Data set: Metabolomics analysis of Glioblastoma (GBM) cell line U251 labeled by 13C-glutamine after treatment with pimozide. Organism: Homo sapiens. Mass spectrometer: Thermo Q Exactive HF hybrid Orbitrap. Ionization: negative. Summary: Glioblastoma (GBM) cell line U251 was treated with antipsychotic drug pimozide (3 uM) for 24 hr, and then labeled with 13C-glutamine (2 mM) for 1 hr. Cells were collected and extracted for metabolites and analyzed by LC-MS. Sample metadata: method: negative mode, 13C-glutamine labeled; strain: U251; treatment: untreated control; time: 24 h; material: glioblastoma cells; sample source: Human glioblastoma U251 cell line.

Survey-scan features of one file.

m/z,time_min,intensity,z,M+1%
126.881,1.03,3.1e6,-,-
128.878,1.03,1.7e6,-,-
112.986,1.04,1.1e7,-,-
102.957,1.04,4.0e7,1,1
278.829,1.04,1.1e7,-,-
225.061,1.04,9.0e6,1,8
280.826,1.04,5.4e6,-,-
286.861,1.04,4.7e6,-,-
124.007,1.04,4.7e6,-,-
288.858,1.04,4.3e6,-,-
218.066,1.04,3.0e6,-,-
179.056,1.04,2.9e6,-,-
228.902,1.04,2.8e6,-,-
294.803,1.04,2.4e6,-,-
346.817,1.04,2.2e6,-,-
230.899,1.04,1.7e6,-,-
276.832,1.04,8.5e6,-,-
218.874,1.04,5.5e6,-,-
220.871,1.04,5.3e6,-,-
154.062,1.04,4.6e6,1,8
338.785,1.04,2.6e6,-,-
222.868,1.04,1.8e6,-,-
292.806,1.04,1.8e6,-,-
336.788,1.04,4.0e6,-,-
334.791,1.04,2.5e6,-,-
394.747,1.04,2.1e6,-,-
92.928,1.04,1.9e8,-,-
94.925,1.04,1.3e8,-,-
268.800,1.04,2.8e7,-,-
96.922,1.04,2.3e7,-,-
150.887,1.04,1.9e7,-,-
270.797,1.04,1.8e7,-,-
266.803,1.04,1.7e7,-,-
210.842,1.04,1.2e7,-,-
208.845,1.04,8.7e6,-,-
108.902,1.04,6.8e6,-,-
328.756,1.04,6.8e6,-,-
284.774,1.04,6.4e6,-,-
154.881,1.04,6.3e6,-,-
272.795,1.04,5.7e6,-,-
212.839,1.04,5.5e6,-,-
286.772,1.04,4.5e6,-,-
119.947,1.04,3.9e6,-,-
176.010,1.04,3.9e6,-,-
444.673,1.04,3.2e6,-,-
502.632,1.04,3.0e6,1,6
442.676,1.04,2.7e6,-,-
342.733,1.04,2.7e6,-,-
560.591,1.04,2.3e6,-,-
500.634,1.04,2.1e6,1,10
562.588,1.04,2.0e6,-,-
446.670,1.04,1.9e6,-,-
460.647,1.04,1.8e6,-,-
402.689,1.04,1.7e6,-,-
558.594,1.04,1.7e6,-,-
400.692,1.04,1.7e6,-,-
288.769,1.04,1.7e6,-,-
326.759,1.05,8.0e6,-,-
110.899,1.05,5.1e6,-,-
152.884,1.05,1.9e7,-,-
324.762,1.05,4.3e6,-,-
282.777,1.05,4.0e6,-,-
384.718,1.05,3.8e6,-,-
386.715,1.05,3.5e6,-,-
330.753,1.05,2.8e6,-,-
344.730,1.05,2.2e6,-,-
388.712,1.05,1.8e6,-,-
226.816,1.05,1.7e6,-,-
441.867,1.05,1.8e6,-,-
160.842,1.06,1.9e8,-,-
162.839,1.06,1.8e8,-,-
164.836,1.06,5.6e7,-,-
61.988,1.06,2.1e7,-,-
158.847,1.06,1.1e7,-,-
166.833,1.06,6.4e6,-,-
161.842,1.06,4.5e6,-,-
187.861,1.06,1.7e6,-,-
328.803,1.06,1.7e6,-,-
210.035,1.06,1.6e6,-,-
265.995,1.06,6.1e6,-,-
208.037,1.06,8.6e6,-,-
267.992,1.06,4.0e6,-,-
325.950,1.06,3.3e6,-,-
173.104,1.06,3.3e6,-,-
132.068,1.06,3.3e6,-,-
323.954,1.06,3.1e6,-,-
330.801,1.06,1.9e6,-,-
181.966,1.06,1.8e6,-,-
150.079,1.06,7.6e7,-,-
215.033,1.06,2.7e7,1,7
145.062,1.06,4.4e6,-,-
163.839,1.06,4.1e6,-,-
165.040,1.06,3.5e6,-,-
272.842,1.06,2.1e6,-,-
186.055,1.07,4.8e6,-,-
149.075,1.07,2.2e6,-,-
80.975,1.07,3.0e6,-,-
283.945,1.07,5.6e6,-,-
285.941,1.07,3.8e6,-,-
231.003,1.07,1.6e7,-,-
